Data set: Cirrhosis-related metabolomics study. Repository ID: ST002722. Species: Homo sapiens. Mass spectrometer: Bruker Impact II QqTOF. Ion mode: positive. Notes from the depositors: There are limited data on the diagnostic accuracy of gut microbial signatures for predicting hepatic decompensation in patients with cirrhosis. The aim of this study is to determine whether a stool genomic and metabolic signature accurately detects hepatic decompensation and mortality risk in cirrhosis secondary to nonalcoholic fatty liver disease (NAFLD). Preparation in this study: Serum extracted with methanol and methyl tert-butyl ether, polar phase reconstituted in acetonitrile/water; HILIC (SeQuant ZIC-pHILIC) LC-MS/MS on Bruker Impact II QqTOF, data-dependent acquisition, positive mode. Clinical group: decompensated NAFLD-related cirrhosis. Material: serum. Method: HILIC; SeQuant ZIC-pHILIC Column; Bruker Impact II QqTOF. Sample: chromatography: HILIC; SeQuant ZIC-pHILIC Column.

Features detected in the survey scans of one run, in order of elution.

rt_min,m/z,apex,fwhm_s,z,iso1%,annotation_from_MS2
2.01,735.010,8.0e3,18,2,75,
2.01,814.562,7.4e3,21,2,84,
2.01,705.988,7.1e3,15,2,127,
2.01,596.415,6.7e3,15,1,37,
2.01,506.332,6.6e3,21,-,-,
2.01,589.406,6.1e3,21,-,-,
2.01,843.582,5.7e3,18,2,86,
2.01,750.015,5.4e3,18,2,140,
2.01,865.598,5.3e3,24,2,74,
2.01,501.353,5.3e3,15,-,-,
2.01,603.922,5.0e3,21,-,-,
2.01,523.365,4.8e3,27,2,54,
2.01,581.239,4.7e3,27,1,50,
2.01,924.638,4.6e3,21,-,-,
2.01,909.625,4.1e3,27,1,84,
2.01,574.901,4.1e3,18,-,-,
2.01,611.422,4.0e3,27,-,-,
2.01,641.449,3.9e3,12,3,97,
2.01,851.090,3.9e3,21,2,141,
2.01,568.399,3.9e3,21,-,-,
2.01,573.735,3.6e3,18,3,76,
2.01,563.730,3.4e3,15,-,-,
2.01,794.044,3.3e3,15,-,-,
2.01,617.099,3.3e3,18,-,-,
2.01,887.608,3.3e3,12,2,88,
2.01,896.613,3.3e3,15,-,-,
2.01,713.987,3.1e3,15,2,140,
2.06,604.423,9.9e3,21,-,-,
2.06,648.448,9.6e3,21,1,36,
2.06,560.398,8.8e3,24,-,-,
2.06,516.369,7.9e3,18,-,-,
2.06,464.285,7.8e3,24,-,-,
2.06,545.378,6.4e3,12,-,-,
2.06,478.301,6.3e3,21,-,-,
2.06,736.504,6.2e3,24,1,51,
2.06,472.342,6.1e3,21,-,-,
2.06,794.544,6.0e3,21,1,50,
2.06,567.393,5.2e3,18,-,-,
2.06,612.426,4.7e3,24,3,84,
2.06,627.103,4.6e3,21,3,93,
2.06,622.432,4.4e3,21,3,86,
2.06,578.403,4.4e3,18,3,86,
2.06,661.126,4.2e3,21,-,-,
2.06,457.325,4.0e3,21,-,-,
2.06,597.753,3.8e3,21,3,90,
2.06,583.076,3.7e3,15,3,107,
2.06,685.142,3.6e3,18,3,106,
2.06,593.083,3.6e3,18,3,110,
2.06,632.108,3.5e3,18,-,-,
2.06,384.295,3.5e3,12,-,-,
2.06,617.761,3.5e3,21,3,79,
2.06,823.065,3.4e3,15,2,103,
2.06,879.608,3.4e3,27,-,-,
2.06,260.058,3.4e3,36,-,-,
2.06,559.058,3.4e3,15,-,-,
2.06,651.121,3.3e3,18,3,98,
2.06,494.343,3.3e3,18,-,-,
2.06,646.782,3.2e3,18,3,97,
2.06,665.797,3.2e3,24,3,110,
2.06,872.600,3.1e3,15,2,100,
2.11,585.270,1.1e4,27,1,35,
2.11,458.330,1.1e4,18,-,-,
2.11,590.409,8.8e3,21,1,36,C27H60NO12+
2.11,692.476,8.3e3,24,1,37,
2.11,414.305,7.5e3,18,-,-,
2.11,678.462,6.3e3,21,1,47,
2.11,564.378,4.6e3,18,-,-,
2.11,450.270,4.6e3,15,-,-,
2.11,287.185,4.5e3,18,-,-,
2.11,780.528,4.3e3,15,-,-,
2.11,758.521,4.1e3,27,-,-,
2.11,370.279,4.1e3,15,-,-,
2.11,637.437,3.9e3,21,-,-,
2.11,436.254,3.9e3,18,-,-,
2.11,675.802,3.9e3,24,3,70,
2.11,787.543,3.5e3,21,1,78,
2.11,680.803,3.5e3,15,3,90,
2.11,739.509,3.4e3,27,3,68,
2.11,709.823,3.3e3,24,3,96,
2.11,695.149,3.2e3,33,3,106,
2.11,751.520,3.2e3,39,-,-,
2.16,502.357,1.0e4,18,-,-,C23H52NO10+
2.16,546.382,9.5e3,21,-,-,
2.16,303.217,7.9e3,12,-,-,
2.16,634.436,7.2e3,21,1,39,
2.16,309.227,5.6e3,15,-,-,
2.16,245.138,5.6e3,12,-,-,
2.16,620.422,5.4e3,21,1,47,
2.16,722.493,5.4e3,24,1,47,
2.16,664.450,4.7e3,27,1,52,
2.16,547.349,4.6e3,21,-,-,
2.16,285.206,4.6e3,12,-,-,
2.16,259.153,4.3e3,15,-,-,
2.16,273.169,4.0e3,27,-,-,
2.16,690.809,3.9e3,21,3,77,
2.16,714.829,3.9e3,18,3,79,
2.16,768.532,3.7e3,45,1,63,
2.16,766.517,3.7e3,21,-,-,
2.16,719.829,3.6e3,27,3,76,
2.16,462.307,3.4e3,18,-,-,
2.16,661.790,3.4e3,21,-,-,
2.21,400.290,1.2e4,18,-,-,
2.21,444.316,1.2e4,18,-,-,
2.21,228.195,1.1e4,21,-,-,C13H26NO2+
2.21,488.343,1.0e4,18,-,-,
2.21,251.185,9.9e3,15,-,-,
2.21,289.201,9.8e3,15,-,-,
2.21,532.368,8.4e3,18,-,-,
2.21,356.264,8.1e3,15,-,-,
2.21,576.395,7.0e3,18,1,39,C26H58NO12+
2.21,271.190,5.6e3,18,-,-,C15H27O4+
2.21,339.237,3.8e3,15,-,-,
2.21,508.311,3.3e3,12,-,-,
2.21,802.553,3.2e3,33,-,-,
2.26,275.185,3.0e5,16,1,15,C14H27O5+
2.26,257.174,1.2e5,16,1,15,C14H25O4+
2.26,292.212,1.7e4,16,1,20,
2.26,430.301,1.2e4,18,1,28,
2.26,474.327,8.6e3,18,-,-,
2.26,325.222,6.8e3,15,-,-,
2.26,295.212,6.3e3,12,-,-,
2.26,214.180,4.2e3,12,-,-,
2.26,562.379,4.1e3,18,-,-,
2.26,519.321,3.6e3,18,-,-,
2.26,759.525,3.3e3,51,-,-,
2.26,606.409,3.3e3,24,-,-,
2.26,231.122,3.2e3,16,-,-,
2.31,261.169,2.8e4,15,1,16,C13H25O5+
2.31,386.274,1.5e4,18,1,20,C17H40NO8+
2.31,243.159,1.4e4,15,1,16,
2.31,281.195,1.3e4,15,-,-,C13H29O6+
2.31,342.249,1.1e4,18,-,-,C15H36NO7+
2.31,237.170,9.9e3,15,-,-,
2.31,189.112,8.9e3,21,-,-,
2.31,125.096,7.6e3,21,-,-,
2.31,518.342,7.2e3,15,-,-,
2.31,278.195,3.5e3,12,-,-,
2.36,245.103,1.2e5,15,1,14,
2.36,171.102,1.4e4,21,-,-,C9H15O3+
2.36,460.310,5.0e3,15,-,-,
2.36,227.128,4.7e3,30,-,-,
2.36,574.381,3.9e3,12,-,-,
2.36,701.488,3.3e3,39,-,-,
2.42,247.154,1.6e5,15,1,13,
2.42,229.143,1.5e5,15,1,13,C12H21O4+
2.42,267.180,1.8e4,15,1,18,
2.42,264.181,1.3e4,12,-,-,
2.42,328.233,1.2e4,18,1,29,C14H34NO7+
2.42,372.258,1.0e4,18,-,-,C16H38NO8+
2.42,193.144,8.2e3,15,-,-,
2.42,311.206,7.0e3,15,-,-,C14H31O7+
2.42,416.285,6.9e3,15,-,-,C18H42NO9+
2.42,197.117,4.6e3,18,-,-,
2.42,284.207,4.2e3,15,-,-,C12H30NO6+
2.42,173.117,3.5e3,24,-,-,
2.42,530.351,3.3e3,18,-,-,
2.46,223.154,1.5e4,18,-,-,
2.46,593.333,8.6e3,33,1,40,
2.46,155.107,3.8e3,27,-,-,
2.46,604.391,3.2e3,12,-,-,
2.51,233.138,3.2e4,15,-,-,
2.51,215.128,2.4e4,18,1,11,C11H19O4+
2.51,500.304,1.0e4,42,1,35,
2.51,172.133,4.1e3,24,-,-,C9H18NO2+
2.51,232.191,3.4e3,12,-,-,
2.51,482.293,3.3e3,36,-,-,
2.51,502.321,3.2e3,18,-,-,
2.56,517.330,2.7e4,42,1,34,
2.56,336.063,1.2e4,15,-,-,C16H15ClNO5+
2.56,461.274,1.0e4,21,1,28,
2.56,177.112,7.8e3,12,-,-,
2.56,520.336,7.7e3,18,1,28,
2.56,999.599,7.5e3,33,1,75,
2.56,314.217,5.8e3,18,-,-,
2.56,443.263,5.5e3,18,-,-,
2.56,338.060,4.2e3,15,-,-,
2.56,358.243,4.2e3,18,-,-,
2.56,414.269,4.1e3,12,-,-,C18H40NO9+
2.56,564.360,3.6e3,15,-,-,
2.56,250.165,3.5e3,15,-,-,
2.56,458.296,3.3e3,12,-,-,
2.61,146.064,2.2e4,15,1,14,
2.61,253.164,1.4e4,18,-,-,
2.61,432.280,1.1e4,15,1,19,
2.61,476.306,8.0e3,18,-,-,
2.61,380.090,4.3e3,15,-,-,
2.61,270.192,3.8e3,12,-,-,C11H24O6 [M+NH4]+
2.61,444.275,3.3e3,18,-,-,
2.61,447.259,3.3e3,15,-,-,
2.66,201.112,2.2e4,24,1,14,C10H17O4+
2.66,209.138,1.7e4,15,-,-,
2.66,388.253,1.1e4,18,1,19,C16H34O9 [M+NH4]+
2.66,179.128,7.3e3,15,-,-,
2.66,442.161,5.1e3,21,-,-,
2.66,433.242,4.1e3,18,-,-,
2.66,319.211,3.1e3,12,-,-,C16H31O6+
2.71,219.123,2.2e4,12,1,10,C10H19O5+
2.71,114.092,1.9e4,15,-,-,
2.71,344.227,1.4e4,18,1,16,C14H30O8 [M+NH4]+
2.71,301.202,8.4e3,18,1,21,
2.71,234.134,6.3e3,12,-,-,
2.71,575.376,4.0e3,48,-,-,
2.71,190.017,3.9e3,38,-,-,
2.71,216.160,3.6e3,18,-,-,C11H22NO3+
2.76,300.201,2.3e4,15,-,-,C12H26O7 [M+NH4]+
2.76,283.175,1.6e4,18,1,18,
2.76,287.185,1.1e4,12,-,-,
2.76,199.107,5.9e3,15,-,-,
2.76,110.060,5.5e3,35,-,-,
2.76,226.180,5.5e3,12,-,-,
2.76,305.195,4.8e3,12,-,-,
2.76,223.096,4.8e3,18,-,-,
2.76,244.191,4.7e3,15,-,-,
2.76,269.174,4.2e3,9,-,-,
2.76,584.263,3.7e3,77,-,-,
2.76,471.176,3.2e3,53,-,-,
2.81,187.097,1.9e5,18,1,10,C9H15O4+
2.81,169.086,6.5e4,18,1,11,C9H13O3+
2.81,204.123,3.5e4,24,1,15,C9H18NO4+
2.81,123.081,3.3e4,18,1,10,C8H11O+
2.81,151.076,3.0e4,18,1,8,C9H11O2+
2.81,183.102,9.3e3,15,-,-,
2.81,105.037,4.2e3,21,-,-,
2.86,239.149,7.4e4,15,1,12,
2.86,256.174,1.4e4,15,-,-,
2.86,141.091,8.0e3,18,-,-,
2.86,205.107,4.8e3,12,-,-,
2.86,95.085,4.4e3,18,-,-,
2.91,273.169,1.2e5,12,1,17,C14H25O5+
2.91,291.180,5.1e4,12,1,19,C14H27O6+
2.91,255.159,3.5e4,12,-,-,C14H23O4+
2.91,220.060,1.4e4,26,1,15,
2.91,308.206,9.3e3,12,-,-,
2.91,271.154,9.2e3,15,-,-,
2.91,598.380,4.6e3,12,-,-,
2.91,289.164,4.2e3,15,-,-,
2.96,195.123,1.3e5,15,1,9,
2.96,165.112,8.7e3,15,-,-,
2.96,133.086,5.9e3,21,-,-,
2.96,89.060,5.8e3,18,-,-,
2.96,212.150,5.5e3,15,-,-,
2.96,331.129,3.8e3,15,-,-,
3.01,259.154,1.8e4,15,1,16,C13H23O5+
3.01,173.081,1.7e4,15,-,-,
3.01,155.071,6.5e3,18,-,-,
3.01,241.144,6.0e3,15,1,15,
3.01,277.164,5.9e3,15,1,21,C13H25O6+
3.01,194.081,5.7e3,15,-,-,C10H12NO3+
3.01,184.134,4.4e3,15,-,-,C10H18NO2+
3.01,202.144,4.2e3,12,-,-,C10H20NO3+
3.16,185.082,2.7e5,15,1,11,C10H9N4+
3.20,227.128,2.3e4,18,1,15,
3.20,245.138,2.2e4,18,1,13,C12H21O5+
3.20,263.149,6.3e3,18,-,-,C12H23O6+
3.40,151.097,4.8e4,15,1,8,
3.40,143.118,7.2e3,15,-,-,
3.40,89.059,7.0e3,12,-,-,
3.40,168.123,5.2e3,15,-,-,
3.45,185.129,2.8e5,15,1,10,
3.45,126.092,2.4e4,15,1,10,C7H12NO+
3.45,125.108,1.2e4,15,-,-,
3.55,100.076,7.1e3,15,-,-,
3.59,285.134,5.0e3,23,-,-,
3.59,170.118,3.7e3,41,-,-,
3.69,231.088,1.8e4,27,1,13,
3.79,232.027,1.9e4,27,1,11,
3.79,220.061,1.6e4,24,1,14,C11H10NO4+
3.79,249.054,8.7e3,27,1,13,C8H9NO5S [M+NH4]+
3.84,271.119,1.8e4,24,1,21,
3.84,271.165,1.1e4,24,1,17,
3.84,152.071,9.6e3,21,-,-,
3.89,129.066,8.3e3,15,-,-,
3.89,173.129,4.0e3,15,-,-,
3.94,181.072,1.5e4,15,-,-,
3.94,257.149,1.1e4,18,1,17,
3.94,231.123,7.2e3,38,1,18,
3.99,131.061,5.9e3,24,-,-,
3.99,213.112,5.9e3,50,1,21,
3.99,199.097,4.6e3,30,-,-,
4.04,257.103,1.7e4,18,1,19,C13H13N4O2+
4.04,118.086,5.8e3,12,-,-,
4.04,217.107,4.7e3,30,-,-,
4.23,899.634,8.3e3,26,1,65,C52H87N2O10+
4.23,201.077,6.0e3,14,-,-,
4.28,450.321,2.9e4,32,1,28,
4.28,151.087,2.5e4,32,1,10,
4.28,155.082,1.3e4,23,1,10,
4.28,467.348,1.2e4,32,1,36,
4.28,432.311,6.6e3,32,1,33,
4.28,128.071,5.6e3,23,-,-,
4.28,243.134,4.2e3,17,-,-,
4.28,105.037,3.4e3,17,-,-,
4.28,231.043,3.2e3,41,-,-,
4.33,134.060,1.1e5,38,1,9,
4.33,248.070,5.2e3,38,-,-,
4.33,133.053,5.1e3,47,-,-,
4.38,183.113,3.3e4,12,-,-,C9H15N2O2+
4.38,124.076,3.6e3,9,-,-,
4.38,965.611,3.5e3,38,1,77,
4.43,150.059,3.2e4,9,1,8,C5H12NO2S+
4.43,86.060,2.8e4,12,1,4,
4.43,115.051,3.2e3,12,-,-,
4.48,153.066,1.1e5,41,1,7,
4.48,136.040,1.6e4,15,1,8,
4.48,154.050,8.6e3,15,-,-,
4.48,668.357,3.6e3,12,-,-,
4.53,524.371,4.7e3,35,1,33,
4.58,533.325,3.4e4,29,1,32,C26H49N2O7S+
4.58,516.299,3.7e3,32,1,26,
4.62,496.340,2.0e4,41,1,27,LPC 16:0; C24H50NO7P [M+H]+
4.62,520.340,1.2e4,41,1,29,LPC 18:2; C26H50NO7P [M+H]+
4.67,123.055,8.6e3,20,-,-,C6H6N2O [M+H]+
4.72,176.071,7.9e3,20,1,10,
4.72,522.355,6.7e3,44,-,-,LPC 18:1; C26H52NO7P [M+H]+
4.72,130.066,6.3e3,20,1,17,
4.77,247.083,3.7e3,23,-,-,C11H11N4O3+
4.82,185.081,2.2e4,20,1,10,
4.82,220.118,1.1e4,20,1,17,C9H18NO5+
4.82,284.062,8.7e3,20,-,-,
4.87,203.092,2.3e4,20,1,10,
4.87,633.256,3.9e3,32,1,40,
4.87,114.066,3.4e3,47,-,-,
4.87,167.071,3.4e3,41,1,21,
4.91,597.288,7.1e3,26,1,33,
4.91,181.087,4.1e3,29,-,-,
5.01,100.076,8.5e3,21,-,-,
5.01,160.097,8.0e3,21,1,12,C7H14NO3+
5.06,271.165,1.4e4,21,1,19,C13H23N2O4+
5.06,547.305,1.4e4,21,1,31,
5.11,257.103,4.6e4,24,1,16,
5.11,181.061,1.5e4,18,1,9,
5.11,173.117,3.7e3,21,-,-,
5.11,155.107,3.6e3,29,-,-,
5.11,239.092,3.5e3,29,-,-,
5.16,145.050,7.3e3,21,-,-,
5.16,253.128,5.2e3,15,-,-,
5.16,227.091,4.5e3,18,-,-,
5.16,225.006,3.6e3,21,-,-,
5.21,546.255,4.9e3,21,1,36,
5.21,121.029,3.7e3,15,-,-,
5.26,257.150,1.9e4,18,1,16,
5.26,706.463,4.6e3,18,-,-,
5.31,190.050,5.6e4,21,1,10,C10H8NO3+
5.31,639.363,3.5e4,18,1,48,
5.31,180.066,3.3e4,15,-,-,C9H10NO3+
5.31,105.034,1.9e4,15,-,-,C7H5O+
5.31,750.431,3.6e3,27,1,45,
5.35,450.321,4.2e4,27,1,31,
5.35,899.633,2.9e4,21,1,66,C52H87N2O10+
5.35,467.348,1.6e4,27,1,33,C26H47N2O5+
5.35,432.310,1.1e4,27,1,32,
5.35,916.658,6.4e3,21,1,71,C52H90N3O10+
5.40,158.081,5.1e3,15,-,-,
5.46,243.088,3.0e5,12,1,12,
5.46,692.400,2.5e4,15,1,43,
5.46,225.078,3.2e3,9,-,-,
5.51,243.134,2.1e4,15,1,18,
5.51,209.102,8.7e3,15,-,-,
5.56,146.081,1.4e5,9,-,-,4-acetamidobutanoate; C6H11NO3 [M+H]+
5.56,86.060,7.9e4,9,-,-,
5.56,171.067,5.4e4,15,1,11,C9H7N4+
5.56,128.071,2.5e4,9,-,-,
5.56,502.191,4.2e3,12,-,-,C22H32NO12+
5.56,170.045,3.5e3,12,-,-,
5.60,265.118,2.0e5,9,1,15,
5.60,248.091,1.2e4,9,-,-,
5.60,120.045,6.2e3,12,-,-,
5.60,247.108,5.8e3,12,-,-,
5.60,714.433,5.3e3,9,-,-,
5.60,129.067,4.4e3,18,-,-,
5.60,945.651,3.4e3,21,1,59,
5.65,130.050,7.0e4,12,1,7,
5.65,220.064,3.6e4,12,-,-,C8H14NO4S+
5.65,153.066,3.3e4,12,-,-,N1-Methyl-2-pyridone-5-carboxamide; C7H8N2O2 [M+H]+
5.65,730.426,1.8e4,9,-,-,
5.65,985.646,1.3e4,12,1,52,
5.65,987.661,8.5e3,12,1,46,
5.65,989.674,5.6e3,12,1,59,
5.65,184.061,4.3e3,27,-,-,
5.65,932.637,3.8e3,9,-,-,
5.65,546.354,3.6e3,73,-,-,
5.65,234.080,3.4e3,12,-,-,
5.65,568.340,3.4e3,59,-,-,
5.70,466.316,8.2e4,12,1,29,
5.70,483.343,6.5e4,12,1,28,C26H47N2O6+
5.70,948.649,4.3e4,9,1,64,
5.70,961.647,2.7e4,12,1,59,
5.70,448.305,5.2e3,9,-,-,
5.70,502.294,4.2e3,15,1,31,
5.75,206.081,9.6e3,15,1,17,Indolelactic acid; C11H11NO3 [M+H]+
5.75,478.293,7.3e3,21,1,29,C23H45NO7P+
5.75,454.293,3.7e3,30,-,-,LPE 16:0; C21H44NO7P [M+H]+
5.80,219.088,1.2e4,15,-,-,
5.80,482.324,4.7e3,59,-,-,
5.85,496.340,2.3e5,85,1,26,C24H51NO7P+
5.85,512.335,1.3e4,38,1,29,
5.85,494.324,9.1e3,70,1,36,
5.85,151.062,7.3e3,12,-,-,C6H7N4O+
5.90,520.340,8.4e4,70,1,30,LPC 18:2; C26H50NO7P [M+H]+
5.90,544.340,1.4e4,64,1,32,
